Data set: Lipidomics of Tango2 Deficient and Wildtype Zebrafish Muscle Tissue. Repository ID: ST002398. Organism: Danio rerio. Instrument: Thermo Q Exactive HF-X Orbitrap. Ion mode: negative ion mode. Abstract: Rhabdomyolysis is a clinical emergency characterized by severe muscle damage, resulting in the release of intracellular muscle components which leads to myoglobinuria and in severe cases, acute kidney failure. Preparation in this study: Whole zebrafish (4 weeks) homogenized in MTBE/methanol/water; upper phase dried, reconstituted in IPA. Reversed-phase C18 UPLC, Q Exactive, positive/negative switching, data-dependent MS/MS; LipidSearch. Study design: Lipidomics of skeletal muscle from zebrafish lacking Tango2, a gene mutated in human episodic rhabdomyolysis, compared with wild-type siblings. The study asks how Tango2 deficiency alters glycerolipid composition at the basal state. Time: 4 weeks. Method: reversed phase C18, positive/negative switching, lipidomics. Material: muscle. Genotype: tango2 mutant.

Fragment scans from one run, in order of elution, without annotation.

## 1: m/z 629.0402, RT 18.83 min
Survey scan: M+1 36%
58.0486 <0.017>
60.9381 <0.020>
60.9413 <0.036>
360.0496 <0.016>
609.0302 <0.021>
612.4744 <0.016>
629.0395 <1.000>

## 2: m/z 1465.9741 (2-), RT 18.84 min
109.6224 <0.213>
117.4694 <0.243>
124.7571 <0.236>
132.5539 <0.197>
213.1090 <0.238>
219.1227 <1.000>
237.9741 <0.195>
285.4857 <0.217>
290.5708 <0.219>
1281.1549 <0.248>

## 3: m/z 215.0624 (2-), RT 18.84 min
122.8937 <0.038>
125.8725 <1.000>
126.8805 <0.072>
157.8627 <0.269>
166.9922 <0.033>
170.8704 <0.039>
182.8596 <0.152>
186.8978 <0.030>
194.9877 <0.066>
219.1288 <0.049>

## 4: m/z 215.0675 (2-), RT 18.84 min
122.8932 <0.047>
125.8725 <1.000>
126.8801 <0.078>
157.8626 <0.254>
159.0424 <0.028>
170.8707 <0.037>
182.8596 <0.134>
194.9873 <0.065>
215.0695 <0.035>
219.1231 <0.044>

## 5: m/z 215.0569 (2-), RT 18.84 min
61.9874 <0.029>
122.8937 <0.043>
125.8725 <1.000>
126.8801 <0.076>
157.8627 <0.283>
166.9923 <0.037>
170.8707 <0.044>
182.8588 <0.159>
186.8976 <0.031>
194.9872 <0.056>

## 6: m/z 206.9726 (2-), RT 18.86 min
75.0021 <0.061>
118.9923 <0.514>
125.8725 <0.223>
127.8696 <0.428>
159.8595 <0.089>
162.8385 <0.147>
162.9825 <1.000>
163.8465 <0.183>
174.8605 <0.080>
206.9720 <0.278>

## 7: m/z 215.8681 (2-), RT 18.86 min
61.9873 <0.027>
125.8725 <1.000>
126.8808 <0.068>
157.8626 <0.293>
170.8706 <0.038>

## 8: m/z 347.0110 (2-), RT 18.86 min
60.6806 <0.041>
133.6714 <0.023>
189.1027 <0.063>
203.6099 <0.022>
216.7661 <0.054>
216.7921 <0.141>
259.0198 <0.033>
306.9994 <0.085>
327.0064 <0.227>
347.0119 <1.000>

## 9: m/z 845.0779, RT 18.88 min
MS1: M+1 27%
91.9157 <0.198>
95.9778 <0.185>
219.1063 <1.000>
845.0751 <0.580>

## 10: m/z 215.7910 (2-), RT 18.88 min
125.8725 <1.000>
126.8802 <0.079>
157.8624 <0.284>
170.8712 <0.043>

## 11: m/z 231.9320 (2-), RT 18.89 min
99.9249 <1.000>
100.9328 <0.394>
115.9198 <0.580>
116.9277 <0.464>
127.8694 <0.964>
143.9514 <0.478>
175.9415 <0.991>
181.8974 <0.475>
186.9346 <0.470>
187.9422 <0.560>

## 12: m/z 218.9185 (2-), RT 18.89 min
61.9872 <0.383>
129.8665 <0.581>
160.8418 <0.567>
170.9869 <0.270>
174.9898 <1.000>
198.9821 <0.378>
201.8347 <0.613>
201.8792 <0.268>
202.8865 <0.298>
217.0314 <0.718>

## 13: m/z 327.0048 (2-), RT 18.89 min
60.6614 <0.023>
60.6644 <0.031>
82.4459 <0.016>
96.7593 <0.019>
128.8555 <0.016>
217.0154 <0.076>
217.0418 <0.057>
286.9930 <0.084>
307.0006 <0.223>
327.0057 <1.000>

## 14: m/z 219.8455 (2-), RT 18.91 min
129.8663 <0.022>
143.8981 <0.006>
159.8935 <0.010>
160.8415 <0.023>
184.8757 <0.013>
201.8346 <0.016>
201.8820 <0.008>
202.8869 <0.019>
215.2044 <0.017>
219.8454 <1.000>

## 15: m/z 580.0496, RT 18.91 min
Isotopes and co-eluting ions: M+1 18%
185.9129 <0.007>
218.9369 <0.028>
367.0350 <0.086>
367.0821 <0.010>
491.0478 <0.015>
559.0323 <0.018>
560.0432 <0.020>
580.0499 <1.000>

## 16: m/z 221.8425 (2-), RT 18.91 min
161.8930 <0.009>
162.8383 <0.032>
176.8368 <0.015>
177.0343 <0.008>
184.8759 <0.008>
203.8312 <0.027>
203.8753 <0.008>
204.8837 <0.010>
219.3308 <0.010>
221.8424 <1.000>

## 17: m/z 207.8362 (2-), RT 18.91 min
125.8724 <0.502>
127.8695 <1.000>
157.8627 <0.111>
159.8596 <0.240>
162.8386 <0.404>
162.9825 <0.041>
163.8465 <0.369>
163.9859 <0.045>
176.8583 <0.035>
207.8394 <0.055>

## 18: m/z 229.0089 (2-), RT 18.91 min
80.9158 <0.346>
100.9250 <0.028>
125.8724 <0.079>
157.8623 <0.028>
181.8970 <0.082>
182.9539 <0.036>
202.8875 <0.039>
204.8842 <0.028>
218.7519 <0.036>
229.0096 <1.000>

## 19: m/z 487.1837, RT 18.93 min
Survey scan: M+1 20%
60.9338 <0.033>
60.9368 <0.028>
73.0397 <0.790>
85.0398 <0.080>
173.0572 <0.070>
259.1067 <1.000>
301.1171 <0.033>
441.0403 <0.032>
487.1835 <0.642>

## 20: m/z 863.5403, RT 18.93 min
213.0131 <0.559>
219.0151 <1.000>
220.0889 <0.212>
339.9611 <0.232>
515.7661 <0.224>

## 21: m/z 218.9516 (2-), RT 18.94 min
61.9875 <0.323>
129.8663 <0.533>
158.8918 <0.228>
160.8417 <0.446>
174.9898 <1.000>
184.8761 <0.231>
198.9820 <0.272>
201.8348 <0.514>
202.8866 <0.263>
216.4384 <0.537>

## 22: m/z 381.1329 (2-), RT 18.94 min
56.2390 <0.030>
60.5905 <0.043>
88.1687 <0.026>
154.0526 <0.100>
208.0747 <0.090>
218.7124 <0.147>
240.0651 <0.105>
340.9857 <0.070>
360.9966 <0.029>
381.1337 <1.000>

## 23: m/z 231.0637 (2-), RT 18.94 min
99.9249 <0.132>
127.8696 <0.188>
140.9598 <0.195>
156.9549 <0.198>
159.0422 <0.413>
167.0673 <0.244>
175.9415 <0.154>
181.8976 <0.118>
184.9501 <0.858>
231.0639 <1.000>

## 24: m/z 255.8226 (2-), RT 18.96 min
219.8454 <1.000>

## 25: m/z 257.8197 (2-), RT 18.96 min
219.8454 <0.477>
221.8425 <1.000>
257.8202 <0.023>

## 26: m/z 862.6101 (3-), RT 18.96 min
701.9222 <1.000>

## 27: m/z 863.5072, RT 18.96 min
62.9095 <0.147>
102.0834 <0.154>
213.0152 <0.274>
215.9444 <1.000>
215.9717 <0.706>

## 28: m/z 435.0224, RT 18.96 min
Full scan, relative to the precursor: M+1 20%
215.9290 <0.010>
215.9550 <0.041>
327.0075 <0.020>
347.0133 <0.022>
367.0194 <0.011>
415.0208 <0.021>
435.0233 <1.000>

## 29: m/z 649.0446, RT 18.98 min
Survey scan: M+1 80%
60.9327 <0.024>
213.0142 <0.024>
293.2998 <0.016>
301.7038 <0.023>
347.0132 <0.017>
387.0241 <0.022>
435.0226 <0.194>
521.0200 <0.016>
629.0424 <0.025>
649.0461 <1.000>

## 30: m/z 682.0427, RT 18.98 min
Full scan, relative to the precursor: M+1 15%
60.9354 <0.083>
143.0106 <0.208>
213.0141 <0.378>
229.0101 <0.067>
239.0112 <0.052>
301.7081 <0.083>
453.0338 <1.000>
638.4078 <0.050>
650.0506 <0.112>
682.0443 <0.517>

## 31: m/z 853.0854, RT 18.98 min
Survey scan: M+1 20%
60.9311 <0.406>
303.7515 <0.167>
702.7633 <0.304>
853.0930 <1.000>

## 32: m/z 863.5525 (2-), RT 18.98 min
60.9332 <1.000>
191.0892 <0.474>
213.0144 <0.795>
219.8427 <0.483>
222.1205 <0.583>
435.0210 <0.516>
528.2857 <0.510>
580.0356 <0.538>
702.3943 <0.511>
702.5253 <0.475>

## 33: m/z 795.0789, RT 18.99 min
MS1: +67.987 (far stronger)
60.9288 <0.323>
60.9318 <0.406>
224.7981 <0.301>
702.4468 <0.484>
795.0765 <1.000>

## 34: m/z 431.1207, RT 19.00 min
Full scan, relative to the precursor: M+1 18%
60.9337 <0.075>
143.0492 <0.058>
171.0560 <0.064>
173.0579 <0.446>
187.0977 <0.038>
199.0376 <0.697>
231.0099 <0.079>
231.0749 <1.000>
390.9923 <0.043>
411.0072 <0.123>

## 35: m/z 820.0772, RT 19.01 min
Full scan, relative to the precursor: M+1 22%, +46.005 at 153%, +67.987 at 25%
60.9283 <0.123>
60.9325 <0.273>
65.9265 <0.115>
95.9698 <0.121>
223.1993 <0.135>
353.7786 <0.147>
776.0634 <0.146>
820.0756 <1.000>

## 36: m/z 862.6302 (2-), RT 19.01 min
60.9385 <0.371>
60.9415 <0.764>
98.3621 <0.364>
213.0150 <0.910>
243.7695 <0.343>
245.0421 <0.390>
435.0203 <0.407>
658.8520 <0.382>
688.3115 <0.348>
711.0236 <1.000>

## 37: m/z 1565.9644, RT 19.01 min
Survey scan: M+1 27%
109.1590 <0.174>
127.8780 <0.174>
141.7399 <0.176>
217.5989 <0.251>
217.6237 <1.000>
240.1765 <0.203>
397.5038 <0.172>
682.6503 <0.246>
1131.9696 <0.216>

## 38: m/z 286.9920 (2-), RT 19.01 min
59.0239 <0.043>
60.6323 <0.030>
73.0396 <0.031>
217.5946 <0.076>
217.6205 <0.048>
226.9918 <0.029>
236.9951 <0.061>
247.0008 <0.032>
266.9854 <0.128>
286.9927 <1.000>

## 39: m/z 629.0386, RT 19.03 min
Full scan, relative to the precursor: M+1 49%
60.9382 <0.029>
187.0899 <0.015>
362.1841 <0.015>
501.6937 <0.015>
521.0159 <0.017>
540.0393 <0.019>
609.0314 <0.022>
629.0392 <1.000>

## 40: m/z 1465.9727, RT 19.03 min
137.9849 <0.505>
149.1241 <0.583>
242.9030 <0.542>
301.7236 <0.938>
709.0518 <0.553>
709.2422 <1.000>

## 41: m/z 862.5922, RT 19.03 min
140.9416 <0.211>
213.0146 <0.752>
219.0695 <1.000>
371.6764 <0.277>
446.2604 <0.342>

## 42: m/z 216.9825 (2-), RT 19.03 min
61.9873 <0.101>
125.8725 <0.108>
126.8731 <0.096>
127.8695 <1.000>
128.8770 <0.075>
145.0266 <0.163>
156.8945 <0.100>
159.8596 <0.261>
172.9925 <0.366>
215.1119 <0.313>

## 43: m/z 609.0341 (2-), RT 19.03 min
54.4297 <0.051>
59.2179 <0.054>
59.5220 <0.052>
60.9173 <0.140>
67.2812 <0.049>
215.0942 <0.605>
215.1202 <0.166>
298.6936 <0.049>
584.6588 <0.066>
609.0319 <1.000>

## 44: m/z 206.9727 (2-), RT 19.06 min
75.0021 <0.054>
118.9922 <0.493>
125.8724 <0.209>
127.8695 <0.385>
159.8596 <0.097>
162.8384 <0.137>
162.9823 <1.000>
163.8464 <0.161>
174.8606 <0.063>
206.9718 <0.273>

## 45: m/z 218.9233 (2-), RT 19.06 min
61.9873 <0.391>
129.8666 <0.659>
160.8415 <0.543>
174.9895 <1.000>
184.8765 <0.346>
198.9814 <0.301>
198.9993 <0.245>
201.8348 <0.828>
201.8795 <0.298>
202.8871 <0.334>

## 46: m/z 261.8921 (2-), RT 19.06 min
160.8415 <0.205>
202.8879 <0.093>
218.0468 <0.159>
219.8456 <1.000>
223.8395 <0.565>
228.9029 <0.241>
242.9192 <0.202>
246.8695 <0.406>
261.8928 <0.594>
279.8571 <0.224>

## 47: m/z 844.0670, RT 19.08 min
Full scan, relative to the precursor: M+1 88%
169.1308 <0.303>
183.9565 <0.332>
219.0964 <1.000>
244.8801 <0.315>
622.0068 <0.306>
741.8574 <0.332>
844.0707 <0.460>

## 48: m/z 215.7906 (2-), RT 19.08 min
122.8932 <0.023>
125.8724 <1.000>
126.8806 <0.078>
157.8625 <0.288>
170.8705 <0.045>

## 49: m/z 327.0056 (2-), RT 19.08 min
51.2063 <0.017>
60.6125 <0.036>
169.5292 <0.016>
218.0890 <0.072>
218.1147 <0.038>
244.0388 <0.017>
278.9861 <0.024>
286.9927 <0.110>
307.0006 <0.245>
327.0053 <1.000>

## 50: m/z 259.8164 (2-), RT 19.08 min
203.8312 <0.026>
217.8504 <0.025>
218.6996 <0.048>
221.8424 <1.000>
223.8395 <0.614>
259.8167 <0.030>

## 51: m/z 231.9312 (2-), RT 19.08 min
99.9249 <0.830>
100.9327 <0.417>
115.9197 <0.553>
116.9276 <0.455>
127.8695 <1.000>
143.9517 <0.504>
175.9414 <0.899>
181.8972 <0.631>
186.9339 <0.379>
187.9419 <0.649>

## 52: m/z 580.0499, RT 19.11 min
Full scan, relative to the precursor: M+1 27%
128.8537 <0.008>
177.1089 <0.007>
347.0321 <0.007>
367.0359 <0.088>
471.0278 <0.009>
491.0473 <0.014>
540.0347 <0.007>
559.0326 <0.016>
560.0412 <0.024>
580.0500 <1.000>

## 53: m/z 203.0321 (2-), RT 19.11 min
123.8772 <0.041>
159.0422 <1.000>
160.0452 <0.034>
160.8924 <0.058>
161.0126 <0.022>
203.0323 <0.321>
221.8429 <0.029>

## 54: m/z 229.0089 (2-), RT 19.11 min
80.9158 <0.341>
99.9248 <0.027>
100.9251 <0.027>
125.8725 <0.068>
181.8973 <0.098>
182.9540 <0.031>
202.8872 <0.033>
209.0031 <0.025>
216.8000 <0.058>
229.0097 <1.000>

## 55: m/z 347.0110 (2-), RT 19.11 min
53.2119 <0.024>
60.6786 <0.038>
106.0601 <0.019>
189.1026 <0.026>
216.7832 <0.192>
306.9982 <0.084>
327.0065 <0.275>
347.0121 <1.000>

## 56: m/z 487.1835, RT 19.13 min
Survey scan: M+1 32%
60.9330 <0.039>
60.9360 <0.033>
73.0397 <0.638>
85.0399 <0.055>
173.0583 <0.068>
259.1068 <1.000>
301.1198 <0.026>
301.7122 <0.033>
487.1833 <0.778>

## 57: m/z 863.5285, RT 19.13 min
74.8847 <0.185>
102.9307 <0.216>
130.1409 <0.196>
213.0145 <0.486>
219.1066 <1.000>
357.0684 <0.200>
435.0232 <0.260>

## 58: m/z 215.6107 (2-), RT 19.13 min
125.8724 <1.000>
126.8803 <0.075>
157.8625 <0.273>
170.8709 <0.043>
182.8593 <0.026>
219.1116 <0.026>

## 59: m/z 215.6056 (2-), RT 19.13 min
125.8724 <1.000>
126.8802 <0.080>
157.8624 <0.269>
170.8707 <0.038>
182.8588 <0.022>
194.9874 <0.021>
219.3866 <0.026>

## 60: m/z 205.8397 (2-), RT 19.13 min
125.8724 <1.000>
157.8625 <0.241>
160.8416 <0.273>
161.8495 <0.269>
162.9825 <0.044>
174.8601 <0.021>
205.8405 <0.033>

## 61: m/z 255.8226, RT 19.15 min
215.9609 <0.025>
219.8455 <1.000>

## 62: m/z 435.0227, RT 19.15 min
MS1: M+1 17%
174.9554 <0.010>
219.0072 <0.017>
219.0327 <0.013>
311.0901 <0.006>
327.0050 <0.020>
347.0133 <0.027>
350.2112 <0.006>
395.0143 <0.006>
415.0154 <0.023>
435.0233 <1.000>

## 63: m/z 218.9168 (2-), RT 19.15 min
61.9871 <0.312>
127.8694 <0.276>
129.8665 <0.618>
159.8929 <0.264>
160.8416 <0.509>
172.8822 <0.219>
174.9895 <1.000>
175.0366 <0.244>
198.9816 <0.330>
201.8349 <0.798>

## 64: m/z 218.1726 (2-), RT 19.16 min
61.9872 <0.031>
127.8695 <1.000>
128.8780 <0.073>
159.8595 <0.290>
172.8671 <0.046>
174.9898 <0.061>
181.8974 <0.084>
198.9814 <0.021>

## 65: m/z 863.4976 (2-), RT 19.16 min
60.9292 <0.778>
78.6246 <0.396>
92.7978 <0.337>
146.2359 <0.332>
157.3073 <0.363>
213.0142 <1.000>
235.8450 <0.352>
272.2487 <0.332>
347.0120 <0.331>
702.3762 <0.707>

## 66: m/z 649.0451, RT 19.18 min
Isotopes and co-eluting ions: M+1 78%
60.9322 <0.028>
182.1669 <0.016>
301.7077 <0.027>
347.0154 <0.017>
367.0246 <0.019>
387.0249 <0.020>
435.0236 <0.224>
580.0513 <0.023>
629.0386 <0.034>
649.0464 <1.000>

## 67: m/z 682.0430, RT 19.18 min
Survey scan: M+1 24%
143.0106 <0.189>
213.0143 <0.401>
219.0050 <0.126>
219.0306 <0.061>
229.0094 <0.053>
239.0104 <0.052>
452.9662 <0.074>
453.0339 <1.000>
650.0537 <0.086>
682.0433 <0.453>

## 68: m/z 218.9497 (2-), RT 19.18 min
61.9873 <0.356>
127.8693 <0.267>
129.8665 <0.561>
160.8415 <0.510>
174.9898 <1.000>
198.9821 <0.297>
198.9997 <0.207>
201.8344 <0.551>
201.8791 <0.229>
202.8870 <0.252>

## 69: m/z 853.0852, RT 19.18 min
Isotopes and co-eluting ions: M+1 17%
62.9085 <0.176>
77.8785 <0.222>
136.0572 <0.220>
200.7751 <0.173>
213.0135 <0.219>
276.0068 <0.203>
337.1735 <0.200>
438.9969 <0.204>
615.6922 <0.193>
853.0903 <1.000>

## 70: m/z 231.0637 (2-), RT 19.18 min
99.9252 <0.116>
127.8695 <0.161>
140.9598 <0.266>
156.9551 <0.248>
159.0423 <0.427>
167.0674 <0.254>
175.9413 <0.156>
184.9501 <0.960>
187.9417 <0.111>
231.0638 <1.000>

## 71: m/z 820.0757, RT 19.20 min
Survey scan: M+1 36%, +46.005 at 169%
127.1238 <0.116>
215.9808 <0.872>
216.0076 <0.383>
482.2549 <0.134>
820.0829 <1.000>

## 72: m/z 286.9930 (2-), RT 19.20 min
53.2537 <0.022>
53.3783 <0.022>
60.7078 <0.034>
66.5571 <0.022>
73.0395 <0.023>
216.4313 <0.184>
236.9954 <0.081>
266.9834 <0.114>
286.9925 <1.000>
305.0022 <0.033>

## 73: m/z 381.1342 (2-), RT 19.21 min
60.9323 <0.060>
60.9355 <0.027>
96.9589 <0.041>
154.0530 <0.121>
208.0751 <0.115>
240.0654 <0.091>
301.7053 <0.060>
340.9847 <0.042>
360.9981 <0.031>
381.1339 <1.000>

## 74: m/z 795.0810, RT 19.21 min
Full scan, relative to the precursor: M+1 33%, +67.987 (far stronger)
60.9296 <0.634>
181.8284 <0.353>
288.1811 <0.265>
299.1057 <0.275>
702.2206 <0.398>
795.0786 <1.000>

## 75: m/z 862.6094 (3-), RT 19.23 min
215.0516 <0.559>
215.0783 <1.000>

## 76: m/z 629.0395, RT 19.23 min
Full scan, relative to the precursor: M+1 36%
60.9354 <0.020>
139.1010 <0.012>
215.0122 <0.013>
215.0429 <0.079>
215.0783 <0.060>
215.1066 <0.012>
215.2161 <0.012>
416.0262 <0.016>
609.0374 <0.024>
629.0392 <1.000>

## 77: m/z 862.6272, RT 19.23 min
60.9407 <0.731>
146.9585 <0.277>
213.0147 <1.000>
435.0240 <0.304>
500.3503 <0.288>
536.6286 <0.279>
580.6243 <0.305>
712.4960 <0.920>
747.5057 <0.307>

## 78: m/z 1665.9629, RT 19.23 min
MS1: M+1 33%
135.2443 <0.228>
195.7747 <0.249>
219.3316 <1.000>
1127.1281 <0.320>
1255.2059 <0.263>
1505.9492 <0.325>

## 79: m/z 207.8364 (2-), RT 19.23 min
125.8724 <0.539>
127.8695 <1.000>
157.8626 <0.126>
159.8596 <0.240>
162.8386 <0.405>
162.9826 <0.029>
163.8464 <0.421>
163.9860 <0.043>
176.8584 <0.027>
207.8383 <0.049>

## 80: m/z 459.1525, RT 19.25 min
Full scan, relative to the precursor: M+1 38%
245.0909 <1.000>
459.1524 <0.280>

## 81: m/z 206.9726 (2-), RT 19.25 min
75.0021 <0.057>
118.9922 <0.510>
125.8724 <0.223>
127.8695 <0.391>
159.8596 <0.089>
162.8385 <0.144>
162.9824 <1.000>
163.8465 <0.174>
174.8605 <0.085>
206.9716 <0.276>

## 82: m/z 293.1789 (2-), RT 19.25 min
60.9373 <0.076>
60.9406 <0.032>
83.0236 <0.023>
96.9592 <0.455>
103.9195 <0.039>
164.8358 <0.026>
252.9906 <0.042>
258.8033 <0.028>
272.9969 <0.041>
293.1796 <1.000>

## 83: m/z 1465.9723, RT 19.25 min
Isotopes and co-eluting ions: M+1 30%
141.3612 <0.226>
145.1061 <0.246>
154.5231 <0.210>
163.0827 <0.239>
214.4731 <0.214>
301.6548 <1.000>
709.1813 <0.686>

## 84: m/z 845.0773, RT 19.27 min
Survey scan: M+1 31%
119.8967 <0.233>
218.0905 <1.000>
218.1163 <0.516>
348.1672 <0.274>
410.9566 <0.253>
466.2391 <0.240>
474.9783 <0.262>
746.1088 <0.280>
845.0765 <0.670>

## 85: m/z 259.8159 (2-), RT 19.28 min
203.8327 <0.021>
219.0099 <0.033>
221.8425 <1.000>
223.8394 <0.619>
259.8171 <0.024>

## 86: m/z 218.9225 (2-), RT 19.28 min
61.9874 <0.400>
127.8693 <0.277>
129.8666 <0.720>
158.8923 <0.286>
160.8420 <0.579>
170.9868 <0.259>
174.9893 <1.000>
184.8760 <0.309>
198.9823 <0.319>
201.8338 <0.585>

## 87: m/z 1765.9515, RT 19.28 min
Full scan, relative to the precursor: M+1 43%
218.8990 <1.000>
229.0190 <0.205>
1358.4469 <0.247>

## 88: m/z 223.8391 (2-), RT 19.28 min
60.5836 <0.018>
61.9870 <0.019>
97.9305 <0.021>
99.9248 <0.024>
164.8355 <0.051>
178.8333 <0.080>
218.8711 <0.030>
218.8972 <0.019>
221.8419 <0.021>
223.8395 <1.000>

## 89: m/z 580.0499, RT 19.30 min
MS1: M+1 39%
135.8356 <0.006>
156.8396 <0.006>
218.7519 <0.012>
218.7773 <0.020>
280.3013 <0.006>
367.0364 <0.085>
491.0403 <0.013>
559.0357 <0.020>
560.0433 <0.019>
580.0499 <1.000>

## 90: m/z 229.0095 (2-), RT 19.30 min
80.9158 <0.322>
100.9250 <0.026>
125.8724 <0.085>
181.8974 <0.085>
182.9540 <0.033>
202.8875 <0.033>
204.8838 <0.025>
209.0032 <0.027>
217.0565 <0.030>
229.0097 <1.000>

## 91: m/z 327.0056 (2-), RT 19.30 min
50.1318 <0.021>
60.9324 <0.027>
60.9354 <0.023>
161.1678 <0.021>
217.0276 <0.074>
217.0605 <0.035>
286.9915 <0.107>
301.7062 <0.042>
306.9995 <0.230>
327.0051 <1.000>

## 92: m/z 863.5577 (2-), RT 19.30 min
60.9285 <0.734>
60.9319 <0.654>
148.1229 <0.385>
213.0163 <0.803>
244.7548 <0.443>
272.5687 <0.438>
301.7087 <1.000>
475.2224 <0.382>
498.4286 <0.438>
702.1892 <0.689>

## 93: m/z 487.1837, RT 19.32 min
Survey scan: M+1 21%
73.0397 <0.665>
85.0398 <0.092>
169.0604 <0.025>
173.0587 <0.097>
259.0746 <0.047>
259.1066 <1.000>
301.1210 <0.035>
301.6985 <0.029>
405.0690 <0.036>
487.1835 <0.509>

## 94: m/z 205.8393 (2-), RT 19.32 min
118.9921 <0.023>
125.8724 <1.000>
157.8626 <0.229>
160.8416 <0.270>
161.8495 <0.270>
162.9823 <0.048>
205.8402 <0.041>

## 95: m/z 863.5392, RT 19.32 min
64.0661 <0.305>
192.0301 <0.287>
213.0151 <1.000>
219.1027 <0.829>
323.1377 <0.284>
491.5413 <0.306>
562.3724 <0.274>
647.2694 <0.313>

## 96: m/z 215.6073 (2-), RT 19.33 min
122.8933 <0.025>
125.8725 <1.000>
126.8803 <0.078>
157.8626 <0.278>
170.8703 <0.038>
182.8591 <0.020>

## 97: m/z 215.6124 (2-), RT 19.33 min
122.8934 <0.025>
125.8724 <1.000>
126.8801 <0.070>
157.8625 <0.263>
170.8705 <0.039>
182.8596 <0.021>
194.9875 <0.022>
219.0915 <0.021>

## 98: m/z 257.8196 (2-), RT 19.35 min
219.8455 <0.471>
221.8425 <1.000>
257.8191 <0.023>

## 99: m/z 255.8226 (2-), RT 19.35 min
215.9617 <0.026>
217.8503 <0.020>
219.8455 <1.000>

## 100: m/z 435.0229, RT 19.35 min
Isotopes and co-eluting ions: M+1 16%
174.9559 <0.012>
215.9234 <0.014>
215.9593 <0.026>
301.7112 <0.009>
327.0068 <0.021>
347.0118 <0.025>
367.0203 <0.008>
395.0121 <0.010>
415.0197 <0.024>
435.0231 <1.000>

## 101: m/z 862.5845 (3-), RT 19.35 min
218.6925 <1.000>

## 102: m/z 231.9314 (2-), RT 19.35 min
99.9249 <0.684>
115.9198 <0.512>
116.9276 <0.333>
127.8694 <1.000>
142.9436 <0.313>
143.9514 <0.337>
175.9417 <0.712>
181.8971 <0.416>
186.9345 <0.370>
187.9419 <0.495>

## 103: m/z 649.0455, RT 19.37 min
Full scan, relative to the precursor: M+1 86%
60.9324 <0.043>
213.0140 <0.025>
227.1234 <0.014>
387.0249 <0.024>
431.1772 <0.017>
435.0226 <0.223>
501.0155 <0.017>
580.0524 <0.029>
629.0419 <0.036>
649.0458 <1.000>

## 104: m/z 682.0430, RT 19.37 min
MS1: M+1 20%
60.9296 <0.076>
92.9951 <0.050>
143.0106 <0.178>
213.0133 <0.357>
229.0091 <0.085>
239.0100 <0.067>
453.0334 <1.000>
649.0460 <0.049>
650.0533 <0.092>
682.0429 <0.505>

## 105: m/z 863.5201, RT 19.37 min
60.9333 <1.000>
73.9610 <0.296>
213.0154 <0.876>
301.7099 <0.732>
435.0250 <0.510>
701.6445 <0.650>

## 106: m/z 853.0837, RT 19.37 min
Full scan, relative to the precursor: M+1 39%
60.9395 <0.551>
213.0147 <0.277>
221.9908 <0.185>
238.7959 <0.190>
245.8509 <0.203>
301.7089 <0.735>
375.0746 <0.209>
525.0612 <0.200>
710.3818 <0.456>
853.0861 <1.000>

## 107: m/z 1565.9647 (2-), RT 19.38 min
126.7909 <0.418>
149.5596 <0.398>
154.7611 <0.477>
177.3347 <0.509>
539.2034 <0.475>
710.5167 <1.000>
880.6033 <0.517>

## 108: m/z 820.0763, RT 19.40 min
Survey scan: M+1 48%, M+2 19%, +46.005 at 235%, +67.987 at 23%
92.0528 <0.126>
424.3820 <0.128>
457.8172 <0.130>
741.8303 <0.137>
820.0759 <1.000>

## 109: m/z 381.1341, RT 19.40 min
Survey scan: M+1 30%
81.0117 <0.019>
96.9592 <0.037>
154.0533 <0.105>
208.0759 <0.091>
240.0658 <0.091>
340.9855 <0.065>
360.9995 <0.026>
381.1341 <1.000>

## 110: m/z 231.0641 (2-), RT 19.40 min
127.8694 <0.166>
140.9600 <0.234>
156.9549 <0.248>
159.0421 <0.392>
167.0674 <0.259>
175.9417 <0.115>
181.8967 <0.094>
184.9500 <0.913>
187.0739 <0.120>
231.0638 <1.000>

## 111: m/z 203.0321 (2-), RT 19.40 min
123.8768 <0.046>
159.0422 <1.000>
160.0457 <0.021>
160.8920 <0.048>
161.0125 <0.027>
182.9875 <0.021>
203.0323 <0.339>
221.8428 <0.033>

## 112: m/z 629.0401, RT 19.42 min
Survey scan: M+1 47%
207.0298 <0.014>
227.2350 <0.013>
385.8916 <0.013>
501.0168 <0.016>
609.0364 <0.021>
629.0393 <1.000>

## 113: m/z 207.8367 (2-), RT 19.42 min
125.8724 <0.502>
127.8695 <1.000>
157.8626 <0.127>
159.8595 <0.255>
162.8386 <0.416>
162.9827 <0.029>
163.8465 <0.409>
163.9859 <0.055>
176.8586 <0.030>
207.8378 <0.045>

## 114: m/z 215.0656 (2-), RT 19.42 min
122.8935 <0.043>
125.8724 <1.000>
126.8804 <0.074>
157.8625 <0.285>
159.0419 <0.026>
166.9925 <0.030>
170.8702 <0.044>
182.8592 <0.097>
194.9871 <0.062>
219.1214 <0.035>

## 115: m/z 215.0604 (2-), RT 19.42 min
78.9176 <0.033>
122.8930 <0.049>
125.8724 <1.000>
126.8801 <0.067>
157.8625 <0.282>
166.9921 <0.032>
182.8588 <0.123>
186.8968 <0.033>
194.9878 <0.083>
219.1208 <0.063>

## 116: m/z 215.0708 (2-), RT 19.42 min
122.8936 <0.038>
125.8724 <1.000>
126.8802 <0.073>
157.8625 <0.279>
166.9918 <0.027>
170.8708 <0.044>
182.8591 <0.079>
186.8975 <0.030>
194.9873 <0.047>
219.1070 <0.036>

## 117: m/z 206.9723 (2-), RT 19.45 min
75.0022 <0.058>
118.9922 <0.526>
125.8724 <0.217>
127.8695 <0.392>
159.8595 <0.094>
162.8384 <0.151>
162.9824 <1.000>
163.8464 <0.171>
174.8600 <0.058>
206.9716 <0.259>

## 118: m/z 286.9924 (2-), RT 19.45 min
59.0239 <0.024>
60.9313 <0.023>
60.9340 <0.025>
76.4308 <0.022>
178.9912 <0.027>
206.9847 <0.022>
236.9958 <0.075>
266.9847 <0.155>
286.9926 <1.000>
305.0027 <0.046>
